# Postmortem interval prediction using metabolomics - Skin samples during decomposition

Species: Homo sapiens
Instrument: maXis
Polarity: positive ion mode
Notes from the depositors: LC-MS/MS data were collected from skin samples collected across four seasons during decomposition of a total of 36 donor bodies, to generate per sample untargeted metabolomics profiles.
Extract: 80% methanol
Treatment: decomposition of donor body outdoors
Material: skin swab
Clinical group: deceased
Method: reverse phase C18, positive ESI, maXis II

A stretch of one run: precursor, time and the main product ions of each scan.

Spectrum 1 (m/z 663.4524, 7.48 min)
137.0571 22
165.1267 23
195.0981 30
207.0977 58
218.1136 22
223.1030 26
247.1214 34
275.2048 28
277.2027 23
305.1543 30
306.2126 25
307.1848 28
351.2083 36
367.2108 35
389.1925 24
452.2676 22
484.4294 29
643.4555 25
645.4798 25
661.3685 42
661.4474 100
663.4568 98

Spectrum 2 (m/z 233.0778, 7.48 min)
218.1871 13
227.1918 10
233.0779 100

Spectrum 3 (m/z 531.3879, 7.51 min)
109.1040 99
109.1504 71
111.0503 47
141.0922 53
173.1199 59
179.0963 66
229.1211 47
233.1310 48
234.0696 46
275.1489 100
276.1518 72
285.2391 52
295.1263 63
313.2647 95
330.2526 50
455.3151 65
473.3655 57
474.2258 49
495.4204 47
515.3912 47
529.3016 57
529.3884 71

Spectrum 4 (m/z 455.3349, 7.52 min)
95.0865 55
97.1034 31
99.0425 28
120.0960 24
141.0838 23
201.1347 33
227.1716 36
247.2427 35
261.2221 29
277.2154 56
279.2289 26
283.2707 35
295.2246 27
299.2652 24
337.2151 31
340.2830 29
355.2213 24
417.3100 36
418.4036 29
435.3484 100
453.3332 27
453.3679 29

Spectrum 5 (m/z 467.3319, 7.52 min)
83.0904 54
85.0619 46
95.0864 76
109.0946 48
111.0773 79
154.1239 99
186.1371 49
188.0904 82
188.1298 100
215.1193 54
222.1438 46
225.1903 52
231.1761 55
264.2419 49
293.1957 98
301.1947 52
405.3271 46
429.3623 67
448.3801 87
465.3017 56
465.3460 69
467.3251 52

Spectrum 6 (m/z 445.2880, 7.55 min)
95.0866 10
127.1083 8
167.0872 8
191.1096 11
205.1970 9
217.1569 8
223.1439 8
287.1742 8
301.1390 8
301.2112 100
302.2143 18
364.2984 8
383.3754 7
409.3600 20
411.3313 10
427.3592 79
428.2783 8
428.3651 23
429.3283 18
429.3747 17
443.2944 18
443.3293 46

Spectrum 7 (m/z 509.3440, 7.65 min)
91.0540 5
123.0812 7
177.1119 8
184.1649 6
193.0802 6
194.1442 8
207.1022 5
227.1264 6
237.2240 7
239.2368 6
249.1485 11
277.2154 8
319.2321 5
339.2917 7
353.2167 7
382.2573 5
492.3352 5
493.3536 9
506.3407 8
507.3315 14
507.3673 18
509.3419 100

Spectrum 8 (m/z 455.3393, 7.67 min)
97.0634 43
164.0437 32
218.2081 23
231.2060 28
247.1575 28
272.2553 24
295.1993 23
302.2995 24
321.2081 39
323.2352 22
328.1535 24
339.2228 27
354.3636 26
402.3365 30
408.2617 23
421.3296 22
422.3510 41
437.3085 39
437.3412 89
453.3125 51
453.3384 65
455.3334 100

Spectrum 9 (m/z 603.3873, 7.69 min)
164.0471 17
205.0714 17
205.0943 26
207.1044 28
209.1554 17
221.1135 18
227.1620 34
247.1272 100
248.1388 19
249.1444 25
288.1616 17
289.1431 39
291.1148 46
293.1273 20
295.2262 19
307.1562 66
308.1687 19
321.1307 19
338.1320 38
600.3810 19
601.3130 21
603.3901 66

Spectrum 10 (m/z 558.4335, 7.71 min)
93.0705 22
128.1207 26
191.1551 28
193.0749 22
200.1278 24
207.0825 22
209.1011 25
209.1513 77
224.1901 26
227.1160 22
227.1582 100
228.1668 44
242.2112 40
275.1160 31
301.1552 23
333.2017 31
449.3579 39
505.3893 25
539.4039 50
556.3835 30
556.4336 22
556.4658 25

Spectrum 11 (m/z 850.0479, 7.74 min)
175.9893 4
245.9294 6
277.2102 4
299.9231 5
313.2560 5
432.9375 4
471.9332 3
535.3495 4
535.3806 6
543.9621 7
563.9541 6
675.9230 6
675.9965 11
695.9700 6
696.0016 3
807.8877 13
808.0015 100
808.9794 14
846.5089 4
847.5121 11
847.5764 7
847.6292 5

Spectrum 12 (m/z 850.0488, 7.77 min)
175.9854 9
236.9627 15
245.9382 13
261.2027 12
388.9889 11
431.9459 9
505.3363 10
523.3532 19
535.3021 12
535.3749 8
536.3231 9
549.3940 10
563.9755 13
567.3878 10
675.9827 10
807.9950 100
808.9742 15
846.5712 13
847.4282 10
847.5401 17
847.5695 28
850.0427 47

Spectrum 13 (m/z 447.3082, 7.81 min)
95.0853 5
167.0485 3
167.0695 8
169.0680 3
169.0865 4
197.1430 3
201.1734 3
205.1191 3
227.1485 3
269.1937 3
303.1653 8
303.2272 100
304.2324 16
305.2343 3
409.3385 10
410.3567 3
427.3013 3
427.3603 13
429.3534 3
445.2444 5
445.3637 18
447.3144 7

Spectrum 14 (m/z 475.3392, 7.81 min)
143.0829 10
193.0849 12
195.0506 14
195.0961 59
195.1738 11
196.0993 20
303.2367 17
309.2845 15
313.2713 18
314.2467 12
315.1884 9
354.2462 9
423.3757 12
429.3724 11
441.3705 32
455.3732 25
456.3167 11
456.3752 10
459.2668 13
473.3122 22
473.3456 23
475.3360 100

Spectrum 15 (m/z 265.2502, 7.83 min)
97.1050 10
109.1034 8
111.0996 9
123.1151 14
151.1459 11
181.1568 10
191.1776 13
209.1243 11
231.1281 9
246.1793 7
247.2068 11
247.2374 10
248.2143 11
248.2440 11
249.1304 7
249.1969 8
263.2352 8
265.2463 100

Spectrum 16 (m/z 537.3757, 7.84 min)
91.0570 10
179.0338 10
179.1057 19
182.1453 14
195.0564 11
207.0734 10
207.0890 12
207.1258 12
221.1274 12
223.0921 34
249.1225 11
251.0501 12
255.1354 17
264.1621 10
270.1139 19
303.2132 10
393.2523 12
521.4003 24
534.3760 20
535.3615 100
535.4126 24
537.3774 68

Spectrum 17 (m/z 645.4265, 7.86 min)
179.1044 17
207.0694 14
207.1001 20
235.1329 20
249.1507 44
291.1915 53
295.2292 18
305.1528 24
333.2012 51
334.1964 30
335.1812 33
335.2251 22
343.1779 13
351.1823 28
351.2203 33
353.2185 13
382.1753 14
631.4641 15
643.3677 27
643.4349 44
643.4653 37
645.4331 100

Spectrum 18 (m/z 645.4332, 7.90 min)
83.0626 10
209.1118 10
249.1440 32
291.1953 83
292.1967 11
313.2790 10
317.2070 11
333.2023 44
334.1975 10
335.1783 21
335.2061 12
336.1836 14
337.1002 11
347.1851 14
349.1964 10
351.2121 59
352.2143 16
365.1430 12
382.2066 10
643.4482 44
643.4821 32
645.4259 100

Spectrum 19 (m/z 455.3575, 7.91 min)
95.0863 24
173.0776 18
173.1196 100
174.1222 18
179.1840 22
181.0997 20
183.1087 20
185.1152 20
199.1489 20
205.1181 16
207.1383 16
215.1793 31
216.1606 21
227.1855 17
237.1516 27
263.2270 30
283.2305 19
325.2590 16
435.3235 18
435.3808 18
453.4042 36
455.3543 49

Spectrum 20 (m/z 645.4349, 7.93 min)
175.1341 18
191.1435 15
207.0976 36
221.1186 18
277.2116 16
291.1897 100
292.1907 18
307.1423 22
333.1716 33
333.2071 74
334.2173 19
335.1848 40
336.1848 17
337.2748 27
347.2699 15
351.2134 61
353.2661 17
382.1781 30
629.4630 19
631.5072 16
642.4702 19
643.4710 91

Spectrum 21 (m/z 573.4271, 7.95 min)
132.0754 13
165.1347 16
174.1582 14
200.1572 13
203.1366 15
205.1907 11
207.0674 16
207.1451 14
221.0796 11
239.1108 12
263.1328 11
275.2048 16
277.2123 32
293.2118 19
294.2238 18
295.2081 16
315.2510 15
557.4454 12
570.3984 20
570.4327 20
571.3764 14
573.4337 100

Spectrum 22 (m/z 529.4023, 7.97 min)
173.0877 27
175.1048 64
183.1191 39
199.0896 59
202.1018 32
213.1511 36
219.0928 68
227.1269 73
234.1334 44
235.1193 100
237.1477 35
245.1196 31
263.2122 29
306.8719 29
313.2726 33
339.2933 45
477.2622 33
509.2629 27
509.3875 84
510.2888 32
511.3253 31
515.4004 28

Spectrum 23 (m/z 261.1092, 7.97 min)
93.0733 7
139.0764 6
157.0190 6
261.1075 100

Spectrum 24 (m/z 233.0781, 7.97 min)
106.0872 13
233.0813 100

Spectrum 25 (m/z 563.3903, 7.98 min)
123.1171 13
167.0685 11
189.1203 21
202.1704 10
207.0942 13
207.1336 77
208.1281 16
221.0656 11
229.1401 11
235.1307 12
247.1331 14
249.1393 13
251.1229 25
267.1522 16
268.1566 12
298.1377 32
309.2167 12
561.2802 13
561.3445 20
561.3886 24
561.4343 12
563.3852 100

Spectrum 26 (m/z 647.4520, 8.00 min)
183.1468 9
207.0973 16
208.1060 11
221.1121 11
233.1651 10
235.1329 14
249.1469 27
279.1169 10
281.1323 10
289.1718 13
291.1914 79
333.1997 22
335.1822 49
335.2571 10
337.1070 100
351.2134 27
352.2098 11
382.1945 11
629.4637 8
630.4748 9
644.4214 7
645.4371 49

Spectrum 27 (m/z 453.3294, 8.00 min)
95.0850 54
121.1059 46
123.1066 45
125.1271 45
141.1280 45
177.1624 52
187.1207 47
205.2027 51
213.1821 55
228.2256 47
257.1936 73
277.2189 45
280.2131 53
309.2741 40
355.3203 52
415.3592 41
427.3448 53
433.3122 67
435.3404 46
451.2734 51
451.3262 100
451.3865 41

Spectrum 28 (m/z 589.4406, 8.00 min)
99.0671 11
123.1077 11
161.1263 11
175.1041 11
177.0803 12
229.1938 17
249.1428 22
267.1567 16
279.1295 11
291.1638 13
291.1927 13
292.1812 12
293.1992 13
295.2191 24
319.2207 12
335.2211 19
474.3874 23
551.4059 12
587.3972 13
587.4189 17
587.4705 12
589.4480 100

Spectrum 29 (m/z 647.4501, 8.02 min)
95.0868 13
115.0716 9
179.0925 8
195.1072 9
207.0993 42
208.1118 11
209.1098 9
249.1441 33
291.1909 58
333.1769 18
333.2085 27
335.1223 9
335.1825 39
336.1879 13
337.1036 39
349.2006 9
351.2101 41
382.2026 19
627.4558 11
644.4460 16
645.4353 38
647.4465 100

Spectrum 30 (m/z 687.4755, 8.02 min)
203.1206 6
207.1073 11
212.1574 6
306.1557 6
307.1579 9
331.1280 6
331.1622 6
331.1917 13
333.1903 11
339.2732 6
366.1109 8
373.1985 14
375.1655 6
375.2037 6
392.2286 7
393.2226 7
429.3707 6
464.3925 6
684.4486 9
684.5086 6
685.4528 18
687.4722 100

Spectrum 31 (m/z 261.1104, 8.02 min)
203.1264 10
245.2014 17
261.1098 100

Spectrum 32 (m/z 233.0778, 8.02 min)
188.0531 100

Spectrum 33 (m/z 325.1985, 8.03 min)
97.0591 70
97.0929 58
99.0860 58
116.1130 75
139.0774 83
141.0953 65
141.1686 65
156.1076 67
161.1294 42
167.1343 57
196.0862 53
217.1820 100
227.1997 54
241.1677 73
241.1948 86
247.2075 64
265.2216 47
266.2527 64
268.2204 69
305.1677 59
307.3066 53
308.2171 59

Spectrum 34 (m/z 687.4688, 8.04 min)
121.0689 33
149.0625 34
186.1938 32
207.0933 40
227.1336 44
238.0671 29
245.1416 44
289.1380 36
311.2258 28
331.1229 31
331.1611 72
333.2049 53
335.1760 39
340.2783 31
342.1584 30
349.2250 46
373.1996 47
407.1761 29
669.4702 53
685.3827 42
685.4376 100
685.5262 49

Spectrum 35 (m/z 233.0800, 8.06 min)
109.0643 100
135.1105 70
159.1629 28

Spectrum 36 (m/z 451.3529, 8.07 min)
169.0531 52
169.2031 40
177.1591 49
179.1702 42
187.0980 58
198.1706 52
199.1346 46
199.1672 40
208.1356 41
212.8162 42
215.1760 75
231.1971 48
265.2459 75
279.2289 76
286.2101 80
292.2622 100
307.2482 43
392.2384 63
431.3047 45
436.3270 55
436.3927 92
449.2848 62

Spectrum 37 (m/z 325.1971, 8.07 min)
95.0731 17
127.0944 16
141.1478 17
155.1055 19
169.1492 20
181.0989 11
193.1981 15
207.1395 11
208.1776 16
249.1061 10
265.2303 17
265.2555 26
269.1407 11
273.1937 14
283.2536 18
307.1647 21
308.1988 11
323.1470 12
323.2221 13
323.2542 14
323.2882 25
325.1959 100

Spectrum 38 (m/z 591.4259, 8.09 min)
121.0698 21
207.1033 20
207.1345 48
249.1452 22
251.1275 26
266.1451 26
267.1561 26
272.1815 28
275.1855 22
277.2097 19
290.2097 67
291.1853 24
293.2121 49
298.1370 52
303.2632 22
308.2060 23
365.2616 27
403.3841 22
572.4353 23
588.4734 22
589.3749 33
589.4841 100

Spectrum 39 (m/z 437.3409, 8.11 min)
99.0784 7
133.0879 4
138.0782 4
141.1248 6
153.0939 6
158.1041 4
179.0742 7
197.1323 4
199.1085 5
203.1821 4
206.0950 4
211.1607 4
227.1483 4
263.1793 7
265.2265 5
281.2449 4
401.2578 4
419.3208 6
420.3208 4
420.3719 6
435.4057 6
437.3366 100

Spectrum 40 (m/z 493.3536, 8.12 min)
97.1031 10
109.0691 11
110.1121 12
121.1069 9
150.0592 11
159.1206 10
169.0481 10
210.1066 9
234.1328 9
263.2415 9
278.1701 11
321.2571 10
325.2205 10
328.2148 10
368.2421 11
459.3519 12
474.3711 12
477.3325 14
491.2805 11
491.3090 18
491.3471 16
493.3488 100

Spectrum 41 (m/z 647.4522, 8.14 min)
180.9836 10
207.1000 23
208.1149 14
209.0801 6
249.1401 45
289.1721 6
291.1960 85
292.1855 10
333.1989 16
335.1772 31
337.0949 15
337.1127 17
337.1963 9
339.2874 10
350.1829 6
351.2049 29
352.2171 9
382.2025 9
615.5161 7
644.4463 6
645.4554 31
647.4582 100

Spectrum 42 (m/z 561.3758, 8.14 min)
111.0441 10
191.1075 11
207.1154 17
207.1381 35
208.1348 11
228.1600 10
235.1414 9
251.1409 11
252.2050 11
261.2288 12
277.2037 17
279.2331 12
282.2281 11
297.2102 12
298.1436 11
306.1898 26
389.3387 11
408.2896 12
481.3369 10
559.3708 14
559.4664 23
561.3711 100

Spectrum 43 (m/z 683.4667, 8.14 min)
97.0996 44
125.1282 57
151.0520 49
151.0757 44
213.1156 64
237.1314 48
263.2065 52
303.1299 46
311.2313 46
339.2874 54
351.2017 52
366.1367 46
401.2191 99
401.2439 55
402.2151 50
663.4514 53
665.4277 49
665.5161 49
680.4263 65
680.4775 100
680.5300 46
681.4861 93

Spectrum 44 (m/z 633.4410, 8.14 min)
150.0948 18
165.1365 18
175.0867 20
193.1375 20
221.1165 43
245.2323 19
247.1308 20
249.1142 25
251.1191 32
266.2453 20
277.2169 69
319.2401 24
321.2782 17
333.1946 19
333.2493 17
334.2234 21
339.2923 45
351.2477 36
353.2763 18
615.5023 58
631.4598 100
631.5403 22

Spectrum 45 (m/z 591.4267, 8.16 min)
161.1288 19
165.0919 25
196.1300 18
205.1240 18
207.1006 64
207.1316 100
208.1397 22
251.1270 59
266.1547 30
267.1513 50
277.2124 21
279.2346 27
291.1956 36
293.2083 28
295.2186 19
298.1423 70
365.2648 34
437.2656 18
588.4017 37
588.4514 57
589.4535 65
591.4211 88

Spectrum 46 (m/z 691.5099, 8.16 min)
109.0966 5
117.0874 4
186.1333 4
267.1236 5
273.1881 4
279.1364 6
293.2160 6
303.2108 5
317.2177 4
337.2827 4
339.2751 4
349.1678 4
353.2326 6
363.2252 6
389.2471 5
409.2708 8
601.4037 6
603.4203 4
688.4770 6
689.4300 13
689.5001 30
691.5110 100

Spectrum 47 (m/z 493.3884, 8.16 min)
95.0921 55
97.1008 51
109.1071 100
123.1245 38
127.1125 46
162.0741 36
180.1404 46
183.1394 64
195.1377 40
210.0789 35
211.1345 36
237.1897 38
239.2281 75
271.2406 43
329.2744 44
467.4497 50
475.3250 54
475.3658 52
477.3868 48
491.3054 51
491.3619 60
491.4010 48

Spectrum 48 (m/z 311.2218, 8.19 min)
85.0664 34
97.1043 22
99.0414 39
135.0743 29
153.1045 27
159.1163 31
181.1031 24
193.1440 32
193.1688 19
195.1180 19
207.1213 21
211.1246 24
211.1714 41
215.0874 21
229.1774 23
251.2060 25
252.0826 19
275.1393 21
275.2068 36
293.2003 100
294.2128 56
295.2272 29

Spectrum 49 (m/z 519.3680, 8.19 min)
105.0668 4
148.0714 4
154.1247 4
165.1261 4
168.1155 4
181.0552 6
189.1159 3
233.1403 4
237.1546 4
238.2021 5
262.1808 4
277.2248 4
293.2160 5
321.2538 4
346.3122 4
359.2685 4
419.3300 4
427.3005 4
516.4692 4
517.2844 4
517.3865 13
519.3697 100

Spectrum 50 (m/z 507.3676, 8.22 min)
99.0813 6
107.0827 8
123.0835 5
129.0868 6
167.0470 6
170.1191 6
186.1286 5
196.1692 8
229.1371 8
235.1060 6
249.1437 47
311.2246 6
339.1989 9
340.2208 8
341.2075 5
347.2583 8
348.2653 9
491.3868 5
492.3629 6
505.3416 7
505.3970 16
507.3624 100

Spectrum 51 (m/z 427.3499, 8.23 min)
95.0879 24
97.0667 64
97.1037 32
109.0872 17
109.0967 20
110.0923 20
115.0734 23
123.1171 19
125.0354 21
125.0602 100
137.1362 18
143.0674 66
151.1491 23
161.0756 17
203.1443 24
205.1980 24
267.2683 40
325.2507 20
409.3027 22
409.3533 34
410.3599 19
425.3778 51

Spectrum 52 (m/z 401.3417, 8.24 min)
95.0725 10
97.0672 21
121.1000 17
143.1059 15
148.1162 13
149.1232 21
154.9041 15
163.1411 11
189.1377 11
191.1004 13
191.1717 13
232.2209 11
244.1976 17
271.2057 15
288.2787 12
299.2856 10
345.2626 10
383.3168 11
385.3308 11
399.1696 15
399.3118 67
401.3472 100

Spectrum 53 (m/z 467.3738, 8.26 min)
95.0888 7
109.0838 7
109.0997 23
110.1058 8
123.1105 7
137.1015 7
139.0718 7
161.1347 7
167.1026 9
173.1188 10
177.1289 10
215.1280 7
229.1755 7
236.1072 8
239.2296 8
293.1743 7
368.3304 6
449.3393 9
450.3467 8
465.3220 15
465.3647 8
467.3677 100

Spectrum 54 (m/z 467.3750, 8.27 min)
109.0936 77
110.1068 80
111.1177 72
121.0978 94
155.1787 84
166.1213 84
183.1296 66
211.1238 78
241.1972 63
245.2259 70
265.2564 73
267.2293 71
275.1527 63
283.1544 99
323.2513 85
424.2315 72
433.3648 72
448.3745 67
450.3611 86
450.4062 85
452.3381 77
465.3725 100

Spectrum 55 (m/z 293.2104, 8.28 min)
85.0967 25
109.0984 23
113.0938 29
119.0883 17
125.0908 24
135.1213 16
151.1147 24
165.1548 20
175.1547 24
179.1394 23
189.0928 29
196.1708 17
223.1282 17
241.1818 19
247.1923 17
249.1361 19
259.2050 15
273.1921 24
276.1888 22
277.1565 19
277.2160 39
293.2090 100

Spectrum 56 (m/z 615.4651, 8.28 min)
95.0861 7
159.0627 6
173.1144 7
175.0775 10
196.1111 6
233.2209 7
251.1519 11
261.1220 6
311.1938 7
317.2114 10
318.2180 9
319.2140 9
320.2139 7
321.2410 17
323.2729 8
335.2170 8
594.4629 7
612.3966 13
612.4396 14
613.3840 20
613.4340 58
615.4634 100

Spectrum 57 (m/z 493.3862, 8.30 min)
95.0882 6
109.1014 6
110.1008 8
120.0709 6
177.0731 5
181.1553 10
209.0866 6
214.1629 6
221.1082 6
224.1942 6
229.1891 6
243.1887 6
257.1939 6
265.2606 10
292.2641 7
331.2836 5
351.0931 6
401.3370 6
475.3849 10
490.3698 7
491.3703 22
493.3880 100

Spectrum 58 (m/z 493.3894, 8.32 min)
93.0733 39
97.0985 29
109.1066 76
110.1023 27
153.1296 27
163.1387 27
173.1197 63
174.1211 32
184.1352 31
189.1155 34
232.1524 27
235.1272 37
265.2573 60
279.2183 28
298.2352 29
317.2505 33
364.2565 35
395.3138 32
401.3428 50
475.3745 78
491.3271 51
491.3746 100

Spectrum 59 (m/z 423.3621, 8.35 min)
109.0924 51
135.1130 31
141.0961 53
148.1205 35
175.1540 66
177.1653 82
180.9930 56
189.1599 42
203.1855 100
205.1916 74
219.1790 45
219.2018 43
229.1603 34
245.1960 36
246.1782 43
257.2240 31
259.2034 52
273.2276 32
285.2365 34
367.2567 32
405.3419 42
421.3413 33

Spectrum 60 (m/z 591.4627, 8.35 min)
163.1112 20
173.1181 26
179.1451 48
183.1395 29
195.0866 21
195.1349 19
233.2232 19
277.2186 72
279.2321 33
291.1991 29
293.2023 23
295.1880 40
295.2309 63
296.2337 26
297.2484 28
306.1998 40
367.3131 21
588.4122 25
589.4264 57
589.4518 51
589.4992 29
591.4569 100
